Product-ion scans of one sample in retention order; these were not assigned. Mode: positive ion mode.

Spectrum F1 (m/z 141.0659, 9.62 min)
54.034:34
68.050:59
81.045:999
95.060:457
99.055:30
123.055:902
141.066:156

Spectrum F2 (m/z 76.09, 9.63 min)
58.066:999
59.073:634

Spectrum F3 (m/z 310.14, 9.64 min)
53.002:23
58.065:806
61.011:82
70.065:35
79.021:104
84.044:41
122.064:999
130.050:31
166.083:92
167.087:38
207.934:23

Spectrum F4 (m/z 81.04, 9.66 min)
50.024:23
53.998:257
54.034:999
58.954:26

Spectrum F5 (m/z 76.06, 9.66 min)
58.066:999
59.073:619

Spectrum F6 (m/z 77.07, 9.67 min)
59.062:127
59.069:999
60.077:659

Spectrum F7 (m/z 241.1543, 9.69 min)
58.065:361
70.065:60
82.065:58
84.081:147
98.096:8
120.065:13
122.063:7
128.070:107
128.107:32
136.086:16
144.101:14
168.101:15
196.097:49
241.153:999

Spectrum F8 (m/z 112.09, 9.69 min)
54.034:21
57.045:67
68.050:43
95.036:124
95.060:999

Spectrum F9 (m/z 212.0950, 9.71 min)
53.002:16
58.065:148
59.050:22
70.065:11
72.081:118
88.076:32
90.091:75
123.011:115
141.021:16
168.068:41
212.096:999

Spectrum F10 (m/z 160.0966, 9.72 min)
56.050:9
58.065:60
70.065:94
72.081:14
74.020:8
82.065:42
83.073:136
84.080:388
86.060:11
87.044:12
88.039:9
88.075:20
96.044:22
98.096:291
100.076:21
114.055:24
114.091:13
124.910:10
142.087:74
143.094:21
160.097:999

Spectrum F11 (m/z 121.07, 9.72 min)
58.065:389
59.069:999
103.059:61
104.066:109
121.069:600

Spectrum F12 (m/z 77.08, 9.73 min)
59.069:999
60.077:667
77.079:280

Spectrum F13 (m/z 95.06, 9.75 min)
53.998:999
54.034:766
68.049:122
95.060:723

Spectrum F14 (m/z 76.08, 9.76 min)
58.066:999
59.073:646

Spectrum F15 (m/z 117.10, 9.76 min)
58.066:914
59.073:538
76.075:999

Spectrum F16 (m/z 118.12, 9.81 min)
58.065:999
59.073:618

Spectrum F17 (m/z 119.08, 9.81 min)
58.065:700
59.062:130
59.069:999
59.073:442
60.077:635

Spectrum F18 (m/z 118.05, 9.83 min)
58.065:999
59.073:609

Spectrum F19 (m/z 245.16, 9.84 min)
60.045:36
70.065:669
71.049:59
71.060:409
72.081:103
74.023:52
79.095:26
100.076:127
112.076:60
114.091:38
115.087:137
116.070:165
126.066:36
157.096:156
158.081:320
169.133:38
172.107:44
175.109:184
195.010:29
203.149:43
214.117:99
245.161:999

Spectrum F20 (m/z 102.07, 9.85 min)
57.045:124
58.065:34
59.061:45
61.040:999
74.096:42

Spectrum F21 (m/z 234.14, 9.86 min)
62.929:389
84.044:38
130.051:48
144.993:31
169.872:55
187.883:999
210.900:519

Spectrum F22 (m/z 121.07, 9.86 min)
58.065:378
59.069:999
61.040:422
103.059:55
104.066:83
121.069:600

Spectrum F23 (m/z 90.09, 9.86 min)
57.057:33
70.065:102
72.081:999
90.091:460

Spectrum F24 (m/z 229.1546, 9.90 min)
58.065:92
60.081:56
68.050:16
70.065:616
96.081:75
114.056:52
124.075:21
142.087:257
229.154:999

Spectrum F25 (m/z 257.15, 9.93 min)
74.096:152
125.071:20
140.068:999
144.101:36
212.096:162
257.149:54

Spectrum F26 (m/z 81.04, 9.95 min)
53.998:346
54.034:999

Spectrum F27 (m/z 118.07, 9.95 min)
58.065:999
59.073:633

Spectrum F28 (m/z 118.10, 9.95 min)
58.065:999
59.073:618

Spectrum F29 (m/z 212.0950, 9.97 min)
53.002:21
58.065:148
59.049:23
70.065:9
72.081:117
88.075:39
90.091:59
123.011:100
141.021:9
168.068:44
212.096:999

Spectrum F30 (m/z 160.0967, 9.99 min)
55.029:12
58.065:81
60.044:10
69.045:25
70.065:20
71.060:90
72.080:15
73.028:17
82.065:45
83.073:46
84.080:152
90.055:14
98.096:172
100.076:25
100.087:15
114.091:61
116.047:70
127.063:44
142.087:156
160.097:999

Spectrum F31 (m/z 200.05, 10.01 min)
56.965:999
69.070:45
70.073:47
98.987:141
107.079:29
116.997:360
135.008:907
153.018:215
158.023:71
159.019:40
177.031:184
182.076:37

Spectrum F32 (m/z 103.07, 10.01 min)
61.040:999
62.037:266
62.043:471

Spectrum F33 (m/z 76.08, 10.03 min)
58.066:999
59.073:616

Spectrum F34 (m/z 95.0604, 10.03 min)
53.998:999
54.034:578
68.050:103
95.060:443

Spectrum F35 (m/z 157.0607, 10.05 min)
56.050:23
81.045:71
82.053:421
83.060:327
111.055:999
111.092:39
157.061:297

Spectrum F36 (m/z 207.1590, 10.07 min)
55.054:96
57.070:250
83.961:39
89.060:999
101.096:181
124.088:51
133.086:70
151.096:204
166.085:105

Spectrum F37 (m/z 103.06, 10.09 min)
61.040:999
62.037:312
62.043:445

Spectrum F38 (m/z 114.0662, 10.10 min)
86.060:22
86.071:100
104.081:21
114.066:999

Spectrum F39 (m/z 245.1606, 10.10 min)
57.045:12
60.044:17
70.065:586
71.049:108
71.060:404
72.081:90
74.023:47
88.075:46
88.087:46
112.076:20
114.091:48
115.087:154
116.070:141
127.086:17
157.096:120
158.081:243
158.129:22
172.109:45
175.108:184
203.149:51
214.120:134
245.160:999

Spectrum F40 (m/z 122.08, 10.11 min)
58.065:674
61.011:89
61.040:999
62.037:374
62.043:542
62.990:21
79.021:112

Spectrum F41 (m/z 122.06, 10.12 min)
58.065:550
61.011:94
61.040:999
62.037:364
62.043:628
79.021:86
122.063:37

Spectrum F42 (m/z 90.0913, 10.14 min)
70.065:117
72.081:999
90.091:547

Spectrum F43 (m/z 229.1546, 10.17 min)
58.065:78
60.081:52
68.050:18
70.065:569
96.081:63
114.056:31
114.091:22
124.075:18
142.087:262
229.153:999

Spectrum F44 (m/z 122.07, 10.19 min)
58.065:528
61.011:86
61.040:999
62.037:376
62.043:499
79.021:68

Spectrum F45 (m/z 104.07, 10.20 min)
58.066:339
62.043:71
63.044:999
72.937:55
104.070:105

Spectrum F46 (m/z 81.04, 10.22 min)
53.998:290
54.034:999
66.956:28

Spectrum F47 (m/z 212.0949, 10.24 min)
53.002:22
58.065:159
59.050:24
70.065:6
72.081:134
88.076:39
90.092:91
123.011:117
141.021:17
168.068:49
171.114:5
212.096:999

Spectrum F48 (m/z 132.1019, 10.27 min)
69.034:104
87.044:999
114.091:374
132.101:519

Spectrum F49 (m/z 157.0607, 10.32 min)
56.050:37
81.045:53
82.053:386
83.060:371
111.055:999
111.092:194
157.061:304

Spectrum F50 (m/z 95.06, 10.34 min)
53.998:999
54.034:707
68.050:190
95.060:752

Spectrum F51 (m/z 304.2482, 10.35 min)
53.002:64
55.054:102
69.070:692
111.117:999
199.169:117

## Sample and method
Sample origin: Homo sapiens
Acquired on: Q Exactive
This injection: clinical group: resistant hypertension patients; extract: chloroform/methanol/water (1:3:1); material: urine; method: pHILIC, Q Exactive, positive mode MS/MS; smoking: ExSmoker
Study: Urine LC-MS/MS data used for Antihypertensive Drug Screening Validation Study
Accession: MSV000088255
